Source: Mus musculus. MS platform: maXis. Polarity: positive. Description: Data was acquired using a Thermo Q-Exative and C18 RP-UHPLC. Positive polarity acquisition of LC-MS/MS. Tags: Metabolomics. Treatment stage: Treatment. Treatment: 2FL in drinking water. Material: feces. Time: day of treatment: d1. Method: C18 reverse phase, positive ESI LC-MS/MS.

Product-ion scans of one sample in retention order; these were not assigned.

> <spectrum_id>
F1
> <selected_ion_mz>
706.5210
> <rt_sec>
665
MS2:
175.1426|6
438.3093|9
496.3560|7
674.7272|5
686.8377|53
687.1743|37
687.5057|29
687.8420|8
702.8564|9
706.5220|100
$$$$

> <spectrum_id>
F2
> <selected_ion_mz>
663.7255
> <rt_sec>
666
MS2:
117.0993|12
177.1167|12
233.1913|9
432.2887|11
467.3354|12
477.3262|10
554.3871|11
555.4188|11
569.4125|11
663.7255|100
$$$$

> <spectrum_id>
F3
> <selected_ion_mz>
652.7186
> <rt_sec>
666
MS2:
419.2933|9
460.8146|8
509.0123|8
540.3905|13
570.3997|9
603.7535|8
604.2225|9
649.0239|8
649.4741|16
652.7176|100
$$$$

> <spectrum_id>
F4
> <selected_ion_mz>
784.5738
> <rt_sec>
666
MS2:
249.1820|4
359.2436|4
373.2492|5
686.8395|5
706.5174|5
735.5354|11
735.8690|20
736.2059|15
736.5500|4
784.5751|100
$$$$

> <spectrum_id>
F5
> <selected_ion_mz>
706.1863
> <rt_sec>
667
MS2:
408.7803|4
438.3074|5
505.3558|4
621.4482|5
679.4945|5
686.8387|10
687.1720|15
687.5098|6
687.8524|4
706.1862|100
$$$$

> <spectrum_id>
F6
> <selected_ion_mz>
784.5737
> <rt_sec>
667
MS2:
99.0851|3
686.8398|2
706.1866|2
720.8605|5
735.5417|3
735.8771|12
736.2090|7
736.5454|5
736.8765|3
784.5753|100
$$$$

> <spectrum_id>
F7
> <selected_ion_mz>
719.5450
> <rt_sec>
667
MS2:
380.2686|68
409.2852|64
431.3037|70
431.8004|57
438.3097|73
447.3185|58
460.3257|100
467.3353|54
489.3484|68
679.5020|68
$$$$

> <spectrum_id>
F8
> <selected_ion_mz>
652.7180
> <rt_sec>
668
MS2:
315.1923|8
342.8925|6
418.2910|6
424.2943|15
425.2812|7
453.3175|6
468.3135|6
562.4229|6
628.7990|6
652.7157|100
$$$$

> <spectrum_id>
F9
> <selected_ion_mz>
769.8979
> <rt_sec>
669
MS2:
117.0980|3
380.2609|3
475.3236|4
720.8625|7
721.1967|11
721.5306|8
721.8631|10
722.2015|3
750.2204|4
769.8986|100
$$$$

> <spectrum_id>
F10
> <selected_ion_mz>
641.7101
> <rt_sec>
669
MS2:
327.2483|10
373.2393|8
382.2584|9
395.2885|6
403.2736|6
407.0015|6
490.8376|7
609.4234|6
638.9293|6
641.7092|100
$$$$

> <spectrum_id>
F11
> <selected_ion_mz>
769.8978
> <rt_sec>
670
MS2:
424.2941|3
453.3141|3
525.3857|3
706.5242|3
720.8618|9
721.1946|16
721.5336|9
721.8676|7
722.1956|4
769.8982|100
$$$$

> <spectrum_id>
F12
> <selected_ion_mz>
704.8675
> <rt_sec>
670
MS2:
380.2642|51
389.2693|59
409.2883|71
438.3095|100
447.3186|85
467.3324|82
496.3571|61
563.4054|67
621.4526|55
679.4946|70
$$$$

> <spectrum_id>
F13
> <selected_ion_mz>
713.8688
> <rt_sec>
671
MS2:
117.0968|42
409.2883|54
438.3114|47
460.3218|57
467.3315|45
679.4910|42
711.0039|66
711.2513|49
711.5063|100
711.7603|44
$$$$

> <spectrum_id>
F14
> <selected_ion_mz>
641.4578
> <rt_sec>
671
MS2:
151.0919|11
163.0093|11
297.2224|11
327.2464|12
373.2542|18
387.2573|12
482.3431|18
638.0346|12
639.3694|15
641.4587|100
$$$$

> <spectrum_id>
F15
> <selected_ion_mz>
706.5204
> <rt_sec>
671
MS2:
351.2454|1
380.2637|1
389.2702|1
438.3087|3
447.3156|2
467.3339|2
505.3575|1
621.4532|1
679.4976|2
706.5212|100
$$$$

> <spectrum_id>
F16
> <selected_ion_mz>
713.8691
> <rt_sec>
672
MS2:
117.0958|96
409.2833|81
431.3058|83
438.3121|85
496.3606|87
525.3736|100
711.0117|100
711.2567|69
711.5022|80
712.0154|68
$$$$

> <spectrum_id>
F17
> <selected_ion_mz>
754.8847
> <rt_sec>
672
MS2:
117.0964|6
447.3176|6
706.1862|21
706.5193|53
706.8497|51
707.1873|15
707.5204|6
707.8643|5
735.8676|6
754.8868|100
$$$$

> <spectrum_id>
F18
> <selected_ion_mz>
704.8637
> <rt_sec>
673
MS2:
380.2645|69
389.2685|84
409.2873|90
438.3074|84
447.3126|91
467.3310|100
467.8291|62
496.3541|63
505.3566|73
679.4919|72
$$$$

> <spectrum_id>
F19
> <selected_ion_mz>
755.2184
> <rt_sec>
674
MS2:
438.8099|3
453.3136|3
496.3552|3
583.4113|3
706.1769|17
706.5164|31
706.8516|18
707.1822|12
707.5068|9
755.2173|100
$$$$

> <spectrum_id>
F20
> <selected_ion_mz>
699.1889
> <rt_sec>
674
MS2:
380.2604|56
389.2690|62
409.2841|100
409.7858|63
438.3092|91
447.3157|65
467.3281|62
467.8327|73
496.3538|82
525.3712|66
$$$$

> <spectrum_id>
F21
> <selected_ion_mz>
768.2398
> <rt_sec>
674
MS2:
446.3155|29
463.3045|29
562.3927|34
621.4551|31
720.8577|100
721.1946|79
721.5266|81
721.8668|52
722.1871|28
764.5410|26
$$$$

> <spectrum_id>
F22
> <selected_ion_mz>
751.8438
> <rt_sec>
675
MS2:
424.2940|8
438.3029|9
535.3732|7
706.1851|55
706.5165|100
706.8482|65
707.1854|32
707.5228|17
707.8491|10
750.2181|12
$$$$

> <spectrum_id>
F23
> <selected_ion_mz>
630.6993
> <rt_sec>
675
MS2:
157.1305|12
158.9703|13
359.2292|16
403.2653|12
483.3270|12
490.2044|11
505.3600|16
584.2048|12
620.6008|14
630.6977|100
$$$$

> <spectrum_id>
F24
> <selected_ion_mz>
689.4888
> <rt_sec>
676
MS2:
108.0943|15
389.2604|12
448.3162|12
541.3589|12
621.4449|11
686.8349|64
687.1696|60
687.5030|72
687.8340|43
689.4910|100
$$$$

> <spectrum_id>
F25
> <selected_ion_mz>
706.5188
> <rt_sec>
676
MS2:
389.2680|1
409.2861|2
438.3074|3
447.3128|2
467.3303|2
496.3523|2
505.3597|1
563.4061|1
679.4926|1
706.5193|100
$$$$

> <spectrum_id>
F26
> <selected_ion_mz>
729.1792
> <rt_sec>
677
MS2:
706.1830|100
706.5171|77
706.8511|54
706.9733|6
707.1859|32
707.5174|13
707.8513|5
725.5266|6
725.8674|11
726.1983|6
$$$$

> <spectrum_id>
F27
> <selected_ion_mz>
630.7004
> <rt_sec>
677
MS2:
158.9668|13
323.2138|11
355.7047|11
357.2286|12
402.2802|15
409.2788|12
461.3231|12
466.2779|12
467.3302|12
630.6978|100
$$$$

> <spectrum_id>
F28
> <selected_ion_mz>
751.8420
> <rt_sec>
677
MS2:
117.0953|22
389.2710|15
467.8296|14
482.3353|17
569.4031|18
706.1827|96
706.5163|99
706.8500|100
707.1857|47
707.5186|18
$$$$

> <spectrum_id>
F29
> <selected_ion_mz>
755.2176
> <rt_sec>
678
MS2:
409.2850|2
438.3078|2
482.3407|3
706.1848|6
706.5156|10
706.8541|9
707.1865|3
707.5170|3
709.5007|3
755.2178|100
$$$$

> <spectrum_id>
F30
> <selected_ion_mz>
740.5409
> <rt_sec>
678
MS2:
313.2209|6
380.2587|5
402.2747|5
431.2954|4
431.8125|4
438.3117|4
505.3641|4
720.8609|13
721.1911|6
740.5399|100
$$$$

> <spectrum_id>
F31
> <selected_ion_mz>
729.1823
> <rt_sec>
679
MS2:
706.1812|83
706.5183|100
706.8529|84
707.1864|35
707.5127|19
707.8665|8
725.5316|23
725.8668|14
726.1972|19
726.5261|15
$$$$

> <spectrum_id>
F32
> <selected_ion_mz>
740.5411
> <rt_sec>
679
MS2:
117.0950|3
371.2570|2
433.2929|3
438.3061|2
496.8590|3
720.8530|5
721.2003|4
721.5297|3
737.0331|3
740.5422|100
$$$$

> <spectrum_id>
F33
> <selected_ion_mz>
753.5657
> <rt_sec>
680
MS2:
453.3103|20
467.3353|15
482.3342|15
706.1843|95
706.5187|100
706.8525|70
707.1898|41
737.5419|13
750.1919|14
750.5475|17
$$$$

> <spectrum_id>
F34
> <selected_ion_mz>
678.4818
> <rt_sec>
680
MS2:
89.0670|9
275.1854|10
449.9853|10
497.3435|11
505.3532|10
512.3538|9
550.3724|9
570.9076|12
591.4303|15
678.4849|100
$$$$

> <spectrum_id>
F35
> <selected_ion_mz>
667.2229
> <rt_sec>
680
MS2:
255.0667|8
425.2903|8
432.2945|10
445.9711|11
504.3419|8
525.3683|10
583.4106|9
635.4551|9
663.9632|11
667.2252|100
$$$$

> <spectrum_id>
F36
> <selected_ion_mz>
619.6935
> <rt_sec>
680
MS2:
131.0590|32
315.2016|30
416.2919|30
447.3198|37
460.3196|30
496.8570|28
498.3371|41
554.3935|29
616.9319|28
619.6932|100
$$$$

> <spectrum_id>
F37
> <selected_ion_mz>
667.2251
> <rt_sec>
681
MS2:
151.1032|8
226.9669|12
431.2947|8
511.3575|8
512.8511|8
525.8718|8
554.3858|9
652.4683|8
664.2430|10
667.2274|100
$$$$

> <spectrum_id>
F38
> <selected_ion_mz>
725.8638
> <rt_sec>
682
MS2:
351.2401|6
380.2613|7
438.3089|11
467.3305|6
554.3889|6
706.1848|38
706.5142|47
706.8535|32
707.1843|12
725.8625|100
$$$$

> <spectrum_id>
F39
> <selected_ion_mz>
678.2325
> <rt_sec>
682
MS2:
345.2085|11
373.2556|13
439.2989|13
460.3202|14
504.3628|11
584.3925|11
605.4307|11
628.4239|10
666.4514|11
678.2342|100
$$$$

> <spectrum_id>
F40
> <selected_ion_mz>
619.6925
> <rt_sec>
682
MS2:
371.2265|21
415.1204|22
417.2334|21
453.8224|21
460.3168|22
478.0146|23
487.0958|21
540.0349|39
541.0377|26
619.6947|100
$$$$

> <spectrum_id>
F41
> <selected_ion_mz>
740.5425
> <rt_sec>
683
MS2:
186.1340|2
402.2794|2
409.2870|2
438.3081|1
460.3208|2
496.3485|2
518.3686|2
679.4864|2
737.0283|2
740.5424|100
$$$$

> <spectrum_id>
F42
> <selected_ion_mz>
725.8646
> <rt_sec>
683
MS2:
380.2654|5
409.2838|3
438.3091|3
446.3073|3
706.1823|16
706.5128|12
706.8497|8
707.1820|4
722.5244|3
725.8657|100
$$$$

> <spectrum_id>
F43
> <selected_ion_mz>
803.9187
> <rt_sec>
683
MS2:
157.1274|6
298.9920|6
438.8170|8
706.1791|8
706.8623|7
755.2104|25
755.5522|21
755.8938|12
756.2078|7
803.9182|100
$$$$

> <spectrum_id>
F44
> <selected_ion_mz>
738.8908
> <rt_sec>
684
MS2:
373.2572|76
409.2876|56
431.8048|57
433.2936|58
438.3041|66
723.5256|72
736.5242|79
736.7778|100
737.0277|71
737.2639|82
$$$$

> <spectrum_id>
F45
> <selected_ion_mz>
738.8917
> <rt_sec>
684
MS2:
380.2637|94
402.2787|87
433.3018|94
438.8122|71
467.3327|100
489.3499|73
496.3555|83
563.4127|75
736.5269|73
737.0225|73
$$$$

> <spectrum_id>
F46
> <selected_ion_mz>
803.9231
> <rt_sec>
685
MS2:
475.8338|5
739.8847|5
740.2086|5
740.5446|5
740.8790|6
754.8876|7
755.2218|7
755.5485|5
756.2266|5
803.9216|100
$$$$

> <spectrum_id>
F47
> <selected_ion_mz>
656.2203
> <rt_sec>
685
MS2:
319.1886|18
345.7430|14
351.7387|16
381.2501|16
410.2862|16
533.3679|13
598.4252|14
626.4412|12
641.9863|12
656.2215|100
$$$$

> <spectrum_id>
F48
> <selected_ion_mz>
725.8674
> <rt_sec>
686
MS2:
380.2674|2
438.3048|3
447.3134|2
467.3326|2
467.8305|2
496.3535|2
525.8787|2
554.3952|2
706.5214|2
725.8674|100
$$$$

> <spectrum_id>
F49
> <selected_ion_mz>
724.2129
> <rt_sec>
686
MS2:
371.2527|52
380.2639|62
389.2675|85
409.2862|93
438.3074|100
447.3127|68
467.3299|72
525.3766|71
621.4453|57
721.1888|90
$$$$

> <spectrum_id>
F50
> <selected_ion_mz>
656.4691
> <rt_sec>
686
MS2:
133.0994|8
424.2917|10
438.3047|8
439.7904|8
446.3078|14
525.3807|9
534.3729|12
547.3925|11
569.4100|8
656.4684|100
$$$$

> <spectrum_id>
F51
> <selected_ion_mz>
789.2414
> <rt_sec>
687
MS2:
359.2355|4
409.2823|4
504.3497|4
725.8724|4
740.2098|12
740.5414|17
740.8771|9
741.2131|5
741.5478|6
789.2430|100
$$$$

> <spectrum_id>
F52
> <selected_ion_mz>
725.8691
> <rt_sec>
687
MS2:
380.2657|4
389.2664|2
409.2872|3
438.3111|2
438.8122|2
447.3136|2
467.3339|2
496.3563|3
505.3583|2
725.8699|100
$$$$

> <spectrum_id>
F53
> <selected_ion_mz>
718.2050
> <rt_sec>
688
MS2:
117.0975|63
175.1428|48
380.2687|58
389.2722|72
409.2874|78
429.2999|48
438.3110|100
447.3177|56
467.3350|77
525.8813|52
$$$$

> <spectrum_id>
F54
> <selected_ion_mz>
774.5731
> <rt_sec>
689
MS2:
438.3077|6
438.8238|6
725.5361|21
725.8717|71
726.2036|38
726.5398|24
726.8717|18
727.5435|7
755.2236|6
774.5706|100
$$$$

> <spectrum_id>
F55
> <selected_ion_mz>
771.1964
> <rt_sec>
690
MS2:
612.9558|10
725.5349|82
725.8734|100
726.0266|10
726.2050|86
726.5414|37
726.6512|9
726.8763|18
727.5258|8
769.5605|9
$$$$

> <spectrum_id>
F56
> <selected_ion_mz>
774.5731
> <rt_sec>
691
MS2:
453.8125|6
467.3357|5
563.4016|5
725.5361|16
725.8680|38
726.2053|33
726.5425|17
726.8713|7
727.2061|5
774.5709|100
$$$$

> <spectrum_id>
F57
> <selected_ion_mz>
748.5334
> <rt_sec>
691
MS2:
706.8439|5
725.5361|63
725.8026|5
725.8682|100
726.2037|38
726.4489|5
726.5374|40
726.8775|18
744.8883|5
745.5779|6
$$$$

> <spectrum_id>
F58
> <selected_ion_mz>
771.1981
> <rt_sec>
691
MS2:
117.0990|8
264.1927|7
496.8575|8
540.3885|9
725.5376|65
725.8698|100
726.2048|66
726.5429|38
726.8736|19
769.5677|10
$$$$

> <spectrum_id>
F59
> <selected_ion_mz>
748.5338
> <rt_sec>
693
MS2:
714.7636|10
725.5380|77
725.8710|100
726.2047|65
726.5411|42
726.8713|13
727.2013|14
745.2139|7
745.5522|8
745.8923|7
$$$$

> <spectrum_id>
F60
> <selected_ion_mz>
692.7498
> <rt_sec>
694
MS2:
236.1342|13
388.2619|13
474.3276|14
599.4215|18
626.1672|18
656.2249|24
689.2452|14
689.4985|18
689.7411|24
692.7521|100
$$$$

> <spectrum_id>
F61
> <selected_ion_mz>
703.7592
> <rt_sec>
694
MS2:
97.0714|19
309.2062|22
333.2260|19
417.2259|22
667.2312|28
700.5037|28
701.4877|21
701.8599|23
702.1768|23
703.7624|100
$$$$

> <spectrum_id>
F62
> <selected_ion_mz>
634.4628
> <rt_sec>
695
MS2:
184.0329|12
224.1827|11
226.9724|18
344.7334|13
380.2376|12
386.9307|15
403.2859|17
619.7762|16
631.4838|13
634.4620|100
$$$$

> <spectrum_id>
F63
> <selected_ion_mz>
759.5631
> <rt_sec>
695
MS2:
313.2267|9
431.3037|8
489.3623|9
576.4312|6
663.4842|10
739.5536|8
740.5457|18
740.8856|9
741.0845|9
759.5614|100
$$$$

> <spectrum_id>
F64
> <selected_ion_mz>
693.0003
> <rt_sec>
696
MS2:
344.7401|9
388.2804|8
389.7477|10
439.3122|9
468.3275|11
475.3405|10
599.4302|9
656.9712|12
690.8511|9
693.0048|100
$$$$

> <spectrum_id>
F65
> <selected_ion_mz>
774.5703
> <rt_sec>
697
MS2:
409.2934|3
540.3783|3
576.9131|3
627.4509|3
725.5348|9
725.8675|15
726.2004|11
726.5393|4
726.8682|6
774.5706|100
$$$$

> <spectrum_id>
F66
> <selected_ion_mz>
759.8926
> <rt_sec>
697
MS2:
117.0962|5
344.2411|3
373.2489|4
438.3067|4
467.3329|5
496.3642|3
607.4273|5
740.2043|7
740.5489|6
759.8941|100
$$$$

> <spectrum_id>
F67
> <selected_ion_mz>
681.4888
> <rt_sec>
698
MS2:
379.2594|13
381.7646|13
439.3190|15
542.7300|14
643.3484|14
644.4885|14
656.4799|14
673.5153|14
678.4758|14
681.4889|100
$$$$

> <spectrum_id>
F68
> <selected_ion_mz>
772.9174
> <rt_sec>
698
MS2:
117.0974|14
409.2863|11
438.3195|18
453.3121|15
540.3869|20
725.5344|61
725.8681|100
726.2010|54
726.5365|36
726.8766|18
$$$$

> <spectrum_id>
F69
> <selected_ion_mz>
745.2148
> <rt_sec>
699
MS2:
351.2416|6
371.2538|6
380.2761|7
409.2899|6
496.3517|7
725.5323|26
725.8679|37
726.2042|12
726.5351|7
745.2148|100
$$$$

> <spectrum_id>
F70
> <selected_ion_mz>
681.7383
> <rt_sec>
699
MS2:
343.2382|32
374.2541|11
402.2778|14
483.9984|12
496.8359|19
515.0936|12
619.2526|10
645.2168|15
665.9721|11
681.7377|100
$$$$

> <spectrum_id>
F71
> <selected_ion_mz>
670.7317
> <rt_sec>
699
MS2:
223.1525|15
427.3012|14
446.3105|11
511.3599|13
555.8920|17
576.7645|11
603.4252|16
667.4494|19
667.9825|11
670.7308|100
$$$$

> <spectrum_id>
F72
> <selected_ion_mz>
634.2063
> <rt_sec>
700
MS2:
158.9723|18
278.1689|11
374.2266|11
410.2794|15
432.8085|13
462.3080|13
525.3725|12
625.1329|12
632.4286|12
634.2094|100
$$$$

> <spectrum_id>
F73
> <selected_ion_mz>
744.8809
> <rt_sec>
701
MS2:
186.1327|5
447.3120|5
505.3620|4
554.3984|4
725.5322|8
725.8716|9
726.2002|6
741.2071|4
741.5403|4
744.8802|100
$$$$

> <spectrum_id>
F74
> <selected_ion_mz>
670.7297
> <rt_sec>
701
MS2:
405.2633|12
465.3222|11
511.3661|17
613.4475|14
656.2069|15
656.4700|16
667.7383|14
668.1696|16
668.6622|12
670.7349|100
$$$$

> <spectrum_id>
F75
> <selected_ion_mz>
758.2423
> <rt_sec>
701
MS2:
117.0975|72
179.1274|72
380.2617|100
402.2715|95
409.2857|78
431.3035|81
460.3268|70
489.3437|87
525.3615|96
723.5191|83
$$$$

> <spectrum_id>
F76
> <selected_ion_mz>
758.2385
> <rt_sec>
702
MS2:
313.2106|70
402.2790|100
409.7916|58
431.2953|80
431.8001|65
438.3045|71
447.3169|62
467.3354|82
665.4777|58
723.5344|74
$$$$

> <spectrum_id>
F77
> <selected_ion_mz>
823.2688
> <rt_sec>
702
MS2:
186.1254|11
233.8229|10
288.7289|10
381.7643|11
431.3003|22
774.2526|22
774.5683|29
774.9026|27
775.5714|27
823.2693|100
$$$$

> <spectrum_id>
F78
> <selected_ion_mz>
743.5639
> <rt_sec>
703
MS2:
389.2722|78
409.2871|100
467.3384|93
525.3776|86
554.4012|74
554.9011|64
621.4509|67
725.5239|72
740.5357|86
740.8790|79
$$$$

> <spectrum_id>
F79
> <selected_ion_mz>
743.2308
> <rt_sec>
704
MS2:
380.2626|100
389.2703|53
409.2862|68
438.3089|62
447.3157|55
496.3527|69
583.9161|52
740.2780|64
740.5392|77
740.8878|54
$$$$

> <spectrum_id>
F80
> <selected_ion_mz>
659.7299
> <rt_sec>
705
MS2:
118.1014|28
158.9731|40
388.2682|30
410.2895|26
417.2870|33
435.2841|27
554.9102|50
642.9567|26
656.2290|28
659.7255|100
$$$$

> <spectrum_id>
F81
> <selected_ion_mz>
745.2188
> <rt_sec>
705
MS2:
380.2678|2
409.2872|4
409.7897|3
438.3109|3
447.3164|3
467.3329|3
496.3571|3
679.4982|3
737.5406|3
745.2191|100
$$$$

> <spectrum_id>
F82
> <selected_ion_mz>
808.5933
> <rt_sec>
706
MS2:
351.2402|8
475.3347|8
621.4480|7
637.4425|7
744.5532|9
744.8735|8
759.5618|11
759.8928|27
760.2282|26
808.5927|100
$$$$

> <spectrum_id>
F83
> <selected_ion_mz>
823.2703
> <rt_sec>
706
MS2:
266.1861|13
381.3221|12
418.2519|14
475.3322|12
489.9832|13
744.8734|17
745.2036|16
745.8959|13
775.2571|12
823.2697|100
$$$$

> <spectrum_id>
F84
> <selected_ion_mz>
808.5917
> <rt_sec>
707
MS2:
744.8840|7
745.2188|6
759.5628|10
759.8975|18
760.2307|17
760.5587|7
760.8930|7
763.5473|5
774.9056|5
808.5936|100
$$$$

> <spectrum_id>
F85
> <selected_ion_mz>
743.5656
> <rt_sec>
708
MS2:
380.2656|73
389.2740|66
438.3087|87
467.3384|100
496.3540|81
496.8574|63
505.3644|77
563.4102|85
737.5421|81
740.5355|64
$$$$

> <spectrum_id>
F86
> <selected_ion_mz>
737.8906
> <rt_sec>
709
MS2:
117.0970|44
175.1416|50
400.2856|46
409.2876|88
438.3109|85
438.8091|59
447.3192|49
467.3344|100
496.3552|77
554.4039|66
$$$$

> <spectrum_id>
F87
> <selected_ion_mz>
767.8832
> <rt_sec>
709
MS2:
744.8858|100
745.2191|89
745.3294|8
745.5544|57
745.8853|38
746.2263|18
746.3337|10
746.5491|12
764.2516|13
765.5541|10
$$$$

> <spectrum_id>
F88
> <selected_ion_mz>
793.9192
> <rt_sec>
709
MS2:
117.0977|8
379.2588|6
409.2872|7
467.3477|7
744.8867|25
745.2177|34
745.5502|29
745.8829|23
746.2250|9
793.9189|100
$$$$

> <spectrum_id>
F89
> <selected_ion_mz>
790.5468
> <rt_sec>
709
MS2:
424.2996|9
453.3178|9
612.4463|10
709.5187|12
744.8796|79
745.2154|100
745.5527|61
745.8852|28
746.2239|25
746.5508|18
$$$$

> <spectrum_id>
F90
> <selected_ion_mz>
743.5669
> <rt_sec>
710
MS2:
380.2675|61
389.2712|87
409.2879|79
438.3105|100
447.3186|52
467.3339|60
496.3583|87
505.3640|53
679.4954|77
737.5430|58
$$$$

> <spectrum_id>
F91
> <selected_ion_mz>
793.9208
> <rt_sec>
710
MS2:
387.2499|6
438.3118|14
453.3176|10
744.8798|48
744.9628|6
745.2131|45
745.5525|65
745.8893|20
746.2161|16
793.9174|100
$$$$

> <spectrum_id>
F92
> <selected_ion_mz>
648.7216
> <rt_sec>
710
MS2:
353.9057|12
366.2556|12
388.2756|11
409.7979|10
445.1810|13
468.3093|11
476.0896|11
496.3454|13
646.5653|12
648.7159|100
$$$$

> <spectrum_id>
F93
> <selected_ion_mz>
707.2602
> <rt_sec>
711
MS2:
410.2835|25
445.9867|26
490.3508|25
511.4286|24
519.3648|29
577.8979|24
671.9898|25
686.9764|45
704.5023|25
707.2599|100
$$$$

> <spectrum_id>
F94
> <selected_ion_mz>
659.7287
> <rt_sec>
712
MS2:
118.1035|9
158.9721|15
373.2754|8
460.8241|9
467.3320|17
512.3558|10
521.3589|9
581.3783|11
646.4347|9
659.7299|100
$$$$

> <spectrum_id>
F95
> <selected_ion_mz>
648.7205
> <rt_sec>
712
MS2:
197.1196|13
299.2108|18
340.2292|13
443.1693|14
467.3896|13
494.3593|12
496.3610|17
630.1166|13
645.2020|13
648.7189|100
$$$$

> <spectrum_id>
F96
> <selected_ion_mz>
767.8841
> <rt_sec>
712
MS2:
718.5064|11
727.2348|10
744.8892|81
745.2183|100
745.5530|67
745.8853|32
746.2113|30
762.1486|10
764.5790|11
764.8998|16
$$$$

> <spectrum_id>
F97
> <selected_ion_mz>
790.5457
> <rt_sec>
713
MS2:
453.3181|13
525.3794|9
627.4546|10
744.8842|63
744.9918|8
745.2212|100
745.5528|52
745.8862|21
746.2153|20
746.5464|21
$$$$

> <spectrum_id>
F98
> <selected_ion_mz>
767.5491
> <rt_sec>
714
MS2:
744.8845|49
745.2197|100
745.3762|15
745.5532|81
745.7003|18
745.8909|79
746.2216|32
764.2304|22
764.5543|26
764.8919|17
$$$$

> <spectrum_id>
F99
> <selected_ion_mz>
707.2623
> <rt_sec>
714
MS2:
195.8210|21
319.8439|22
432.2897|28
512.3828|24
581.4358|22
636.2196|22
670.7495|21
671.2281|26
677.8836|27
707.2580|100
$$$$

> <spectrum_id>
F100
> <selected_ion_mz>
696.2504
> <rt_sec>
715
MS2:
255.0725|13
294.9615|12
431.2919|12
461.3187|14
659.7230|16
660.2043|15
672.9074|11
682.2536|15
692.8352|15
696.2505|100
$$$$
